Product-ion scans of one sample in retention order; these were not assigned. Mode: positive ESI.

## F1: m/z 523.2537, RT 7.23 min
523.256 : 100, 255.145 : 10, 105.075 : 9, 472.352 : 9, 184.073 : 9, 220.883 : 9, 239.190 : 9, 173.073 : 8, 304.914 : 8, 209.078 : 8, 385.235 : 8, 241.111 : 7, 258.900 : 7, 395.977 : 7, 504.377 : 7, 201.132 : 7, 368.912 : 7, 264.169 : 7, 365.156 : 7, 520.486 : 7, 228.120 : 7, 473.345 : 7

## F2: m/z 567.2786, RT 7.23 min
567.280 : 100, 159.074 : 15, 135.117 : 14, 309.183 : 14, 397.880 : 14, 191.176 : 13, 243.133 : 13, 263.122 : 13, 479.265 : 13, 299.937 : 12, 457.285 : 12, 319.176 : 12, 153.124 : 12, 354.975 : 12, 262.918 : 11, 318.771 : 11, 337.267 : 10, 351.265 : 10, 366.942 : 10, 305.133 : 10, 107.962 : 10, 355.073 : 10

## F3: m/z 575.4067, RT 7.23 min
575.407 : 100, 321.235 : 15, 354.923 : 11, 441.247 : 11, 368.243 : 10, 304.911 : 10, 477.332 : 10, 415.835 : 10, 233.146 : 9, 357.977 : 9, 463.233 : 9, 97.099 : 9, 143.111 : 9, 277.097 : 8, 383.214 : 8, 251.120 : 8, 268.935 : 8, 397.165 : 8, 573.271 : 8, 265.104 : 7, 319.173 : 7, 357.153 : 7

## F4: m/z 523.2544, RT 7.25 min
523.250 : 100, 135.121 : 8, 153.058 : 8, 419.243 : 7, 127.034 : 7, 236.921 : 7, 271.051 : 7, 504.462 : 7, 110.061 : 7, 99.050 : 7, 385.165 : 6, 480.238 : 6, 506.371 : 6, 335.290 : 6, 412.288 : 6, 504.368 : 6, 309.194 : 6, 473.341 : 6, 371.198 : 6, 210.113 : 5, 293.214 : 5, 321.196 : 5

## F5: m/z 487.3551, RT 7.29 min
487.358 : 100, 465.224 : 15, 159.112 : 14, 300.911 : 14, 321.871 : 13, 401.175 : 12, 428.133 : 11, 164.918 : 10, 317.235 : 10, 351.875 : 10, 298.193 : 10, 309.128 : 10, 200.958 : 10, 289.924 : 10, 360.272 : 10, 171.114 : 9, 297.180 : 9, 379.294 : 9, 406.321 : 9, 218.924 : 9, 331.170 : 9, 323.018 : 8

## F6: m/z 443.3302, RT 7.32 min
443.336 : 100, 307.109 : 16, 223.155 : 14, 315.183 : 13, 309.100 : 13, 336.852 : 12, 377.208 : 12, 192.934 : 11, 305.169 : 11, 292.281 : 10, 331.124 : 10, 430.839 : 10, 298.317 : 9, 441.345 : 9, 236.924 : 9, 391.212 : 9, 438.323 : 9, 311.266 : 8, 304.950 : 8, 356.226 : 8, 358.152 : 8, 133.105 : 8

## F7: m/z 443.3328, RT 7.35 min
443.335 : 100, 410.251 : 15, 150.128 : 14, 256.235 : 13, 316.060 : 13, 171.003 : 12, 395.219 : 11, 336.206 : 11, 220.935 : 10, 316.131 : 10, 383.232 : 10, 195.097 : 10, 301.130 : 10, 279.156 : 9, 168.940 : 9, 217.162 : 9, 243.029 : 9, 315.123 : 8, 411.268 : 8, 426.390 : 8, 397.299 : 7, 291.167 : 7

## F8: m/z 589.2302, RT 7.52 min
507.311 : 100, 508.312 : 44, 439.242 : 20, 173.078 : 11, 440.249 : 11, 357.212 : 10, 439.275 : 10, 323.192 : 10, 158.992 : 10, 587.241 : 10, 178.942 : 9, 387.447 : 9, 107.971 : 9, 359.197 : 9, 267.187 : 9, 489.305 : 9, 289.160 : 8, 437.269 : 8, 515.082 : 8, 251.122 : 8, 453.179 : 8, 505.143 : 8

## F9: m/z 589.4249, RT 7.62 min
589.427 : 100, 506.297 : 30, 375.208 : 24, 228.120 : 22, 289.138 : 22, 263.122 : 20, 220.931 : 19, 108.091 : 19, 508.321 : 17, 429.298 : 17, 499.352 : 17, 205.160 : 17, 323.186 : 16, 192.936 : 16, 265.237 : 16, 505.290 : 15, 509.323 : 15, 226.953 : 15, 429.014 : 15, 369.302 : 15, 412.364 : 14, 263.025 : 14

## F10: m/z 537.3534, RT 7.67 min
537.355 : 100, 477.332 : 11, 231.133 : 7, 478.334 : 5, 161.095 : 3, 262.925 : 3, 479.347 : 3, 173.080 : 2, 371.222 : 2, 177.913 : 2, 266.921 : 2, 489.080 : 2, 476.886 : 2, 113.093 : 2, 154.995 : 2, 179.110 : 2, 373.819 : 1, 131.085 : 1, 273.147 : 1, 534.506 : 1, 133.085 : 1, 133.105 : 1

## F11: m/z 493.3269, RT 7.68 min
493.329 : 100, 340.202 : 22, 187.073 : 13, 220.933 : 9, 406.262 : 8, 285.022 : 7, 466.328 : 6, 258.223 : 6, 342.206 : 6, 176.119 : 6, 432.286 : 6, 353.202 : 6, 189.138 : 6, 207.172 : 6, 231.140 : 6, 161.102 : 5, 303.146 : 5, 177.125 : 5, 287.133 : 5, 315.197 : 5, 107.088 : 5, 187.145 : 5

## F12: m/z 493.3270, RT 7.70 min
493.327 : 100, 340.200 : 15, 176.117 : 13, 187.071 : 10, 449.341 : 9, 288.915 : 8, 195.101 : 8, 285.236 : 8, 299.160 : 8, 329.242 : 8, 341.207 : 7, 423.214 : 7, 226.956 : 6, 107.088 : 6, 183.116 : 6, 326.173 : 6, 419.891 : 6, 381.297 : 6, 210.104 : 6, 419.227 : 5, 473.341 : 5, 319.177 : 5

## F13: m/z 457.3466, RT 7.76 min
457.347 : 100, 307.165 : 22, 273.212 : 20, 336.330 : 20, 340.331 : 19, 361.126 : 19, 256.897 : 18, 319.202 : 18, 441.220 : 18, 241.152 : 18, 262.906 : 17, 371.180 : 16, 405.271 : 16, 302.207 : 15, 343.223 : 15, 313.213 : 15, 164.941 : 15, 301.074 : 14, 369.253 : 13, 438.365 : 13, 454.389 : 13, 443.158 : 12

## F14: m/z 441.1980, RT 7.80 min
373.212 : 100, 374.214 : 43, 151.007 : 21, 161.029 : 21, 90.978 : 21, 133.105 : 20, 173.078 : 18, 194.929 : 17, 380.310 : 17, 258.901 : 16, 376.397 : 15, 352.218 : 14, 168.934 : 14, 394.059 : 12, 407.373 : 12, 351.203 : 12, 358.875 : 12, 185.049 : 11, 439.265 : 11, 399.351 : 10, 259.099 : 9, 374.807 : 8

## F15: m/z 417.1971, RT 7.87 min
349.212 : 100, 350.217 : 45, 150.124 : 18, 98.981 : 17, 151.127 : 16, 347.193 : 16, 399.332 : 15, 415.159 : 14, 415.326 : 14, 359.129 : 13, 328.211 : 12, 303.132 : 11, 224.937 : 11, 343.194 : 11, 384.214 : 10, 349.315 : 10, 371.257 : 8, 370.371 : 8, 371.222 : 8, 345.128 : 5, 351.211 : 5

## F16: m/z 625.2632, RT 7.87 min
625.265 : 100, 565.232 : 44, 538.262 : 21, 343.194 : 19, 349.203 : 19, 521.256 : 16, 349.210 : 15, 361.200 : 15, 350.217 : 15, 623.367 : 14, 623.419 : 14, 539.259 : 14, 581.281 : 12, 607.251 : 12, 535.367 : 12, 608.252 : 12, 540.366 : 12, 325.132 : 11, 529.160 : 11, 200.960 : 11, 288.926 : 11, 489.208 : 11

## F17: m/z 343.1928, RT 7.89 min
343.194 : 100, 153.023 : 37, 129.995 : 35, 177.055 : 22, 206.068 : 22, 112.989 : 20, 183.030 : 20, 197.053 : 20, 105.002 : 20, 196.084 : 18, 215.107 : 18, 137.060 : 18, 305.249 : 18, 159.045 : 17, 165.022 : 17, 189.089 : 17, 341.191 : 17, 110.975 : 16, 189.040 : 16, 203.108 : 16, 250.141 : 16, 168.015 : 16

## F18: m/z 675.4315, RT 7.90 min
349.208 : 100, 350.214 : 33, 672.448 : 14, 653.457 : 11, 672.953 : 11, 373.213 : 9, 351.238 : 9, 361.232 : 7, 351.210 : 7, 520.234 : 7, 290.206 : 6, 62.076 : 6, 374.216 : 6, 479.181 : 6, 606.232 : 6, 338.963 : 6, 200.956 : 6, 285.140 : 6, 347.261 : 6, 473.169 : 6, 673.441 : 6, 371.145 : 6

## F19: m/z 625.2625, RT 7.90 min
625.267 : 100, 565.251 : 55, 566.244 : 53, 538.258 : 50, 581.276 : 42, 607.256 : 41, 623.400 : 25, 567.245 : 24, 564.361 : 22, 523.277 : 22, 521.255 : 21, 173.135 : 21, 349.215 : 20, 131.088 : 19, 136.111 : 18, 226.954 : 18, 539.249 : 18, 413.259 : 17, 323.233 : 17, 342.383 : 17, 493.254 : 17, 200.946 : 17

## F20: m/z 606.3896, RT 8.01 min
606.399 : 100, 200.953 : 63, 591.263 : 45, 310.922 : 33, 336.930 : 30, 561.239 : 30, 158.957 : 29, 259.097 : 28, 251.977 : 28, 178.123 : 27, 181.123 : 27, 404.931 : 27, 472.165 : 26, 581.312 : 26, 199.092 : 25, 541.130 : 25, 550.536 : 25, 350.301 : 23, 462.194 : 23, 256.231 : 22, 604.542 : 22, 320.876 : 21

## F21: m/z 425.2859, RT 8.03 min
425.290 : 100, 135.113 : 14, 316.018 : 14, 236.117 : 13, 220.936 : 12, 337.207 : 12, 105.069 : 11, 423.211 : 11, 337.251 : 9, 423.768 : 9, 222.986 : 9, 124.903 : 8

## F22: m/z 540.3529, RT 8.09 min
540.355 : 100, 200.953 : 52, 336.937 : 30, 420.864 : 19, 226.946 : 17, 372.170 : 17, 538.336 : 17, 247.173 : 17, 309.167 : 17, 428.217 : 17, 241.097 : 15, 324.301 : 14, 360.892 : 14, 472.910 : 14, 405.889 : 13, 491.227 : 13, 525.345 : 13, 257.226 : 13, 223.123 : 12, 441.217 : 12, 473.144 : 12, 537.382 : 11

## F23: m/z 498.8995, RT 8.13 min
226.949 : 100, 497.351 : 29, 320.737 : 20, 432.915 : 18, 366.875 : 16, 429.011 : 16, 198.988 : 15, 283.938 : 15, 288.916 : 15, 292.928 : 15, 294.938 : 14, 419.256 : 14, 496.822 : 13, 497.286 : 13, 158.963 : 13, 227.956 : 13, 345.875 : 13, 364.933 : 12, 479.079 : 12, 275.243 : 12, 363.183 : 12, 429.300 : 12

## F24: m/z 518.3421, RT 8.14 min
518.343 : 100, 313.208 : 16, 207.092 : 14, 347.258 : 13, 451.179 : 13, 347.209 : 11, 173.081 : 11, 339.271 : 10, 383.286 : 10, 515.345 : 10, 516.399 : 10, 134.999 : 9, 123.042 : 9, 193.089 : 9, 237.112 : 9, 314.212 : 9, 516.338 : 9, 226.945 : 8, 321.236 : 8, 366.026 : 7, 245.059 : 7, 398.907 : 6

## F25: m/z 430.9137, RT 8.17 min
226.952 : 100, 369.223 : 29, 363.220 : 28, 158.964 : 22, 345.206 : 22, 301.140 : 21, 316.127 : 21, 428.312 : 21, 169.028 : 20, 377.151 : 20, 429.283 : 20, 361.225 : 19, 248.156 : 18, 391.296 : 18, 151.071 : 18, 167.072 : 17, 371.226 : 17, 227.950 : 17, 429.310 : 17, 346.213 : 16, 429.254 : 16, 313.190 : 16

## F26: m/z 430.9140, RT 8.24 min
226.949 : 100, 158.963 : 44, 365.309 : 15, 102.072 : 14, 412.851 : 14, 294.937 : 14, 97.101 : 13, 259.241 : 12, 142.011 : 11, 159.037 : 11, 301.157 : 11, 251.077 : 11, 296.920 : 10, 429.251 : 10, 241.186 : 9, 219.010 : 8, 228.955 : 8, 391.296 : 7, 299.078 : 7, 417.458 : 7, 429.387 : 6, 428.315 : 6

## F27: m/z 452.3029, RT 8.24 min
452.305 : 100, 319.046 : 11, 450.178 : 11, 112.995 : 11, 449.326 : 10, 226.914 : 10, 409.223 : 10, 157.101 : 10, 337.061 : 9, 341.125 : 9, 167.103 : 9, 347.287 : 9, 450.339 : 9, 413.260 : 8, 158.965 : 8, 279.123 : 8, 337.192 : 8, 449.288 : 7, 393.262 : 7, 321.236 : 6, 407.265 : 6, 449.895 : 6

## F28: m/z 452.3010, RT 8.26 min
452.305 : 100, 450.313 : 17, 384.269 : 16, 287.116 : 15, 438.107 : 14, 394.890 : 14, 406.892 : 12, 104.993 : 12, 338.228 : 12, 128.955 : 11, 291.235 : 10, 411.219 : 10, 131.083 : 10, 372.420 : 10, 337.305 : 9, 382.916 : 9, 447.905 : 8, 182.874 : 7, 447.669 : 7, 324.236 : 5, 178.953 : 5

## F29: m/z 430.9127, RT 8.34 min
226.951 : 100, 158.963 : 58, 301.215 : 19, 381.201 : 15, 142.085 : 13, 227.947 : 13, 429.304 : 13, 381.826 : 12, 228.955 : 12, 248.875 : 11, 316.127 : 11, 428.278 : 11, 138.985 : 11, 248.950 : 11, 231.077 : 10, 345.280 : 10, 429.255 : 10, 349.230 : 9, 349.200 : 8, 411.292 : 8, 419.722 : 7, 292.697 : 7

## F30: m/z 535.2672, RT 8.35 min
535.272 : 100, 507.275 : 10, 304.927 : 7, 250.980 : 6, 389.310 : 6, 506.232 : 6, 158.962 : 6, 509.276 : 6, 500.262 : 5, 515.239 : 5, 533.271 : 5, 431.175 : 5, 441.217 : 5, 468.235 : 5, 465.336 : 5, 508.333 : 5, 271.112 : 5, 355.067 : 5, 448.204 : 5, 419.249 : 4, 262.926 : 4, 447.223 : 4

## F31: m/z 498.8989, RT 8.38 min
226.950 : 100, 158.964 : 32, 497.274 : 20, 220.142 : 19, 294.925 : 17, 417.185 : 16, 433.266 : 16, 496.568 : 15, 214.084 : 15, 497.389 : 15, 295.943 : 13, 227.956 : 12, 90.982 : 11, 451.204 : 11, 177.165 : 11, 497.354 : 11, 307.206 : 10, 362.940 : 10, 497.305 : 10, 485.298 : 8, 300.252 : 8, 159.030 : 5

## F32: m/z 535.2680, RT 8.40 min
535.270 : 100, 508.281 : 24, 262.921 : 20, 169.048 : 17, 532.786 : 15, 228.957 : 15, 292.196 : 15, 533.268 : 15, 507.256 : 14, 487.254 : 14, 519.325 : 14, 197.972 : 13, 465.219 : 13, 440.275 : 13, 288.919 : 12, 533.370 : 12, 200.954 : 12, 328.234 : 11, 516.300 : 11, 329.235 : 11, 501.351 : 11, 488.358 : 10

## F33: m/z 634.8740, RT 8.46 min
226.951 : 100, 431.355 : 17, 327.216 : 17, 207.906 : 17, 294.952 : 16, 296.090 : 16, 305.899 : 16, 508.839 : 15, 227.948 : 14, 245.121 : 14, 604.913 : 13, 285.260 : 13, 330.919 : 13, 582.247 : 13, 249.151 : 12, 326.885 : 12, 377.324 : 12, 506.198 : 12, 535.426 : 11, 362.935 : 11, 430.892 : 11, 516.314 : 11

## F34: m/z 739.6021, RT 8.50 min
381.294 : 100, 382.296 : 17, 226.950 : 12, 378.187 : 10, 712.889 : 10, 135.004 : 10, 383.306 : 10, 193.003 : 9, 398.911 : 9, 262.916 : 9, 598.898 : 9, 315.271 : 9, 737.352 : 9, 430.917 : 9, 296.200 : 8, 489.291 : 8, 377.243 : 8, 200.960 : 7, 384.810 : 7, 490.934 : 7, 625.861 : 7, 243.935 : 7

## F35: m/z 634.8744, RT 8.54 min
226.950 : 100, 158.962 : 43, 363.939 : 19, 243.952 : 19, 429.272 : 19, 402.197 : 18, 294.938 : 15, 265.959 : 15, 346.276 : 14, 310.923 : 14, 296.887 : 14, 362.922 : 14, 600.016 : 13, 315.916 : 12, 147.118 : 12, 262.923 : 12, 632.444 : 12, 414.872 : 12, 400.893 : 11, 434.197 : 11, 351.324 : 11, 265.100 : 10

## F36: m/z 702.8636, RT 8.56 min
226.950 : 100, 362.922 : 37, 298.923 : 23, 294.934 : 21, 566.920 : 20, 484.404 : 19, 566.883 : 17, 134.999 : 16, 299.171 : 16, 447.273 : 16, 313.934 : 16, 699.973 : 16, 273.081 : 15, 502.927 : 15, 614.956 : 15, 139.114 : 15, 635.297 : 15, 617.322 : 14, 295.964 : 14, 556.886 : 14, 335.138 : 13, 524.318 : 13

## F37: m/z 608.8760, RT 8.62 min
200.951 : 100, 336.925 : 18, 226.951 : 17, 270.973 : 16, 158.957 : 13, 201.953 : 12, 605.443 : 12, 251.133 : 11, 268.943 : 11, 404.905 : 10, 606.648 : 10, 481.404 : 8, 260.942 : 8, 265.952 : 8, 606.423 : 8, 129.987 : 8, 239.964 : 8, 481.155 : 8, 571.350 : 8, 291.265 : 8, 446.894 : 8, 300.197 : 7

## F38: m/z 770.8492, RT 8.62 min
226.951 : 100, 362.926 : 30, 424.899 : 22, 294.942 : 21, 263.129 : 20, 243.954 : 19, 768.409 : 19, 570.860 : 18, 454.873 : 17, 542.779 : 17, 634.298 : 17, 415.905 : 16, 498.926 : 16, 197.973 : 16, 288.928 : 15, 566.858 : 15, 667.867 : 15, 525.841 : 14, 200.947 : 13, 731.732 : 13, 226.228 : 13, 530.846 : 13

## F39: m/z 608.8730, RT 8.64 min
200.950 : 100, 201.957 : 22, 226.951 : 19, 336.923 : 15, 252.880 : 14, 337.871 : 13, 419.194 : 13, 575.361 : 13, 268.936 : 12, 278.182 : 11, 202.965 : 11, 221.970 : 11, 158.979 : 11, 378.906 : 11, 174.132 : 11, 366.912 : 11, 158.962 : 10, 490.299 : 10, 362.920 : 10, 473.086 : 10, 402.874 : 9, 337.930 : 9

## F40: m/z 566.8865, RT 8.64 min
226.950 : 100, 158.965 : 33, 301.197 : 21, 99.084 : 19, 425.210 : 16, 176.977 : 15, 158.929 : 15, 361.235 : 15, 132.973 : 14, 434.220 : 14, 228.948 : 13, 311.132 : 12, 200.955 : 10, 362.837 : 10, 348.006 : 10, 495.092 : 9, 107.965 : 9, 499.379 : 8, 227.217 : 7, 565.261 : 7, 288.905 : 6, 327.223 : 6

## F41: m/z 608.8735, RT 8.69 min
200.950 : 100, 158.962 : 14, 122.042 : 14, 243.939 : 13, 338.150 : 12, 197.990 : 11, 387.251 : 11, 402.253 : 11, 447.897 : 10, 226.951 : 10, 576.371 : 10, 249.154 : 9, 262.172 : 9, 589.445 : 9, 117.031 : 9, 606.443 : 9, 265.972 : 8, 133.085 : 8, 218.969 : 8, 281.926 : 7, 404.931 : 7, 263.117 : 7

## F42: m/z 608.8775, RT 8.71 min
200.952 : 100, 226.948 : 37, 336.939 : 20, 266.969 : 17, 294.945 : 16, 235.133 : 16, 489.442 : 15, 525.381 : 15, 201.958 : 14, 306.893 : 14, 201.218 : 13, 606.512 : 12, 197.976 : 12, 105.069 : 11, 201.079 : 11, 202.955 : 11, 273.226 : 11, 158.959 : 11, 310.926 : 10, 278.209 : 10, 606.340 : 10, 265.972 : 10

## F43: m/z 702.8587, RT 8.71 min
226.951 : 100, 200.958 : 27, 573.860 : 17, 353.247 : 16, 389.180 : 16, 294.938 : 15, 589.155 : 15, 680.316 : 15, 432.922 : 14, 439.174 : 14, 486.277 : 14, 216.924 : 14, 431.166 : 14, 434.947 : 13, 430.914 : 13, 633.362 : 13, 170.116 : 13, 362.924 : 13, 559.294 : 13, 330.903 : 12, 369.193 : 12, 432.270 : 12

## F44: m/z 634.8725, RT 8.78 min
226.950 : 100, 294.937 : 17, 362.923 : 14, 277.101 : 10, 598.416 : 10, 598.904 : 10, 227.955 : 9, 90.976 : 9, 216.927 : 9, 158.964 : 9, 513.325 : 9, 599.402 : 8, 238.960 : 8, 561.470 : 8, 598.865 : 8, 393.100 : 8, 436.862 : 8, 516.346 : 8, 430.909 : 8, 365.238 : 7, 252.147 : 7, 356.918 : 7

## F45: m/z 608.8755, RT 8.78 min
200.949 : 100, 576.896 : 36, 310.915 : 26, 226.951 : 24, 336.936 : 21, 576.399 : 20, 177.020 : 16, 174.934 : 15, 242.917 : 15, 258.085 : 15, 371.245 : 15, 576.368 : 15, 231.067 : 14, 451.843 : 14, 293.133 : 12, 339.069 : 12, 115.082 : 12, 269.861 : 12, 238.127 : 11, 277.131 : 11, 202.957 : 11, 589.357 : 11

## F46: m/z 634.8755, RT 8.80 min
226.950 : 100, 158.964 : 25, 598.409 : 16, 554.833 : 12, 362.920 : 11, 498.915 : 9, 430.922 : 8, 294.860 : 8, 336.941 : 8, 438.180 : 8, 366.907 : 8, 598.921 : 8, 577.343 : 7, 384.001 : 7, 366.251 : 7, 298.914 : 7, 364.866 : 7, 227.954 : 7, 588.422 : 7, 430.952 : 6, 309.231 : 6, 371.254 : 6

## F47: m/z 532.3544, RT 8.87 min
532.359 : 100, 262.926 : 15, 226.957 : 14, 227.960 : 12, 158.963 : 8, 336.937 : 7, 352.791 : 7, 310.919 : 7, 421.012 : 7, 211.110 : 7, 426.773 : 7, 530.810 : 7, 419.327 : 6, 362.937 : 6, 516.614 : 6, 336.908 : 6, 370.192 : 6, 226.220 : 6, 430.910 : 6, 329.229 : 6, 330.929 : 6, 366.933 : 6

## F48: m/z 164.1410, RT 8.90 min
135.104 : 100, 121.090 : 45, 134.097 : 35, 149.123 : 27, 120.056 : 23, 120.078 : 21, 132.081 : 20, 148.106 : 19, 146.062 : 18, 94.078 : 17, 164.142 : 17, 105.057 : 15, 118.060 : 15, 115.053 : 14, 101.955 : 13, 146.096 : 11, 162.127 : 6, 136.105 : 5

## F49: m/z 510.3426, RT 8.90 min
510.347 : 100, 226.958 : 10, 324.139 : 9, 174.945 : 8, 200.955 : 8, 124.930 : 7, 485.917 : 7, 218.928 : 7, 238.905 : 7, 507.349 : 6, 306.893 : 6, 133.090 : 6, 451.873 : 6, 443.284 : 5, 503.561 : 5, 168.072 : 5, 435.271 : 5, 467.159 : 5, 239.970 : 5, 507.921 : 5, 508.248 : 5, 357.250 : 5

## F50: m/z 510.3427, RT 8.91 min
510.346 : 100, 226.948 : 10, 255.149 : 7, 294.938 : 6, 450.875 : 5, 239.961 : 5, 507.243 : 5, 265.958 : 5, 253.068 : 4, 508.494 : 4, 195.099 : 4, 158.970 : 4, 308.887 : 4, 495.328 : 4, 200.949 : 3, 298.926 : 3, 507.292 : 3, 502.159 : 3, 508.346 : 3, 330.016 : 3, 508.399 : 3, 322.950 : 3

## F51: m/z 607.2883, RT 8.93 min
607.292 : 100, 200.953 : 29, 158.962 : 16, 336.931 : 11, 579.297 : 7, 268.943 : 6, 107.049 : 5, 605.409 : 5, 548.276 : 5, 446.906 : 5, 547.273 : 5, 304.241 : 5, 379.903 : 5, 271.888 : 4, 573.315 : 4, 201.954 : 4, 279.225 : 4, 605.366 : 4, 310.926 : 4, 504.252 : 4, 448.793 : 4, 334.966 : 4

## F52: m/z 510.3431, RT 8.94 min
510.346 : 100, 226.951 : 9, 263.158 : 9, 329.243 : 7, 254.205 : 7, 240.895 : 6, 239.973 : 6, 434.880 : 6, 443.283 : 6, 392.323 : 5, 200.952 : 5, 503.797 : 4, 507.184 : 3, 505.853 : 3, 508.471 : 3, 507.601 : 3

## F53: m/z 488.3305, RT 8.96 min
488.332 : 100, 216.922 : 16, 144.074 : 11, 378.910 : 10, 226.948 : 9, 282.884 : 8, 174.946 : 8, 217.052 : 8, 427.181 : 8, 353.256 : 8, 472.894 : 7, 479.108 : 7, 90.980 : 7, 408.123 : 6, 423.311 : 6, 413.213 : 6, 200.946 : 5, 387.300 : 5, 353.907 : 5, 268.948 : 4, 484.564 : 4, 485.274 : 3

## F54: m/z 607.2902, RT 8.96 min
607.289 : 100, 200.949 : 33, 226.950 : 12, 336.925 : 12, 547.266 : 11, 233.079 : 11, 158.969 : 10, 545.260 : 10, 439.222 : 9, 265.952 : 9, 180.045 : 9, 578.247 : 9, 395.232 : 8, 605.582 : 8, 201.953 : 8, 330.905 : 8, 489.360 : 8, 128.952 : 8, 309.158 : 8, 310.935 : 8, 329.242 : 8, 362.927 : 8

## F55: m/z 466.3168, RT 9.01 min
466.322 : 100, 329.239 : 14, 226.948 : 11, 177.115 : 7, 362.930 : 7, 437.258 : 7, 251.122 : 6, 158.966 : 6, 436.859 : 6, 464.234 : 5, 199.022 : 5, 360.223 : 5, 404.247 : 5, 417.259 : 5, 203.185 : 5, 330.241 : 5, 330.911 : 5, 119.046 : 4, 464.371 : 4, 262.933 : 4, 363.214 : 4, 390.312 : 4

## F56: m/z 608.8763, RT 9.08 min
200.951 : 100, 158.966 : 24, 607.292 : 24, 336.926 : 23, 129.990 : 20, 254.006 : 16, 547.279 : 15, 134.094 : 14, 404.912 : 13, 463.295 : 13, 265.952 : 12, 357.050 : 12, 407.241 : 12, 428.381 : 12, 543.294 : 12, 226.950 : 12, 203.854 : 12, 548.315 : 11, 543.414 : 11, 202.952 : 11, 255.238 : 11, 460.250 : 11

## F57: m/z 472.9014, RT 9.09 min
200.950 : 100, 129.994 : 13, 158.957 : 12, 226.952 : 11, 431.281 : 10, 433.309 : 10, 268.949 : 10, 471.322 : 9, 243.948 : 9, 336.929 : 9, 310.943 : 8, 373.799 : 8, 134.997 : 7, 263.149 : 7, 265.965 : 7, 386.194 : 6, 201.954 : 6, 362.296 : 6, 305.128 : 5

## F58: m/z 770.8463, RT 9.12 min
226.949 : 100, 362.928 : 29, 430.907 : 27, 294.935 : 21, 462.889 : 14, 364.942 : 13, 431.006 : 13, 227.950 : 13, 431.911 : 12, 427.863 : 11, 566.887 : 11, 158.970 : 11, 567.874 : 11, 655.873 : 11, 756.593 : 11, 432.933 : 11, 404.924 : 10, 297.978 : 10, 488.897 : 10, 295.937 : 10, 636.487 : 9, 640.828 : 9

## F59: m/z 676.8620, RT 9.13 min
200.951 : 100, 336.930 : 71, 404.922 : 31, 464.818 : 16, 129.988 : 15, 501.492 : 14, 378.925 : 14, 374.921 : 14, 317.215 : 13, 159.963 : 13, 430.898 : 13, 542.984 : 12, 157.101 : 12, 310.930 : 12, 339.877 : 12, 243.942 : 11, 265.967 : 11, 268.158 : 11, 270.968 : 11, 659.412 : 11, 674.520 : 11, 201.958 : 11

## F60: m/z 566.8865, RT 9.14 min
226.951 : 100, 158.964 : 21, 227.951 : 16, 247.151 : 9, 362.931 : 8, 283.282 : 8, 491.351 : 7, 228.948 : 7, 144.097 : 7, 233.154 : 7, 405.317 : 7, 160.964 : 7, 295.876 : 7, 434.911 : 7, 145.102 : 6, 532.867 : 6, 546.463 : 6, 197.973 : 6, 235.136 : 6, 533.333 : 5, 549.622 : 5, 200.950 : 5

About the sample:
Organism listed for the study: Scleractinia
MS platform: maXis
Preparation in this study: Scrapings from ARMS units extracted and analysed by LC-MS/MS on a Bruker maXis qTOF.
Sample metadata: setting: coral reef with pH gradient, Papua New Guinea; method: maXis qTOF LC-MS; material: ARMS unit scrapings
Project: Papua New Guinea pH gradient ARMS
Keywords: marine, coral, ARMS
Accession: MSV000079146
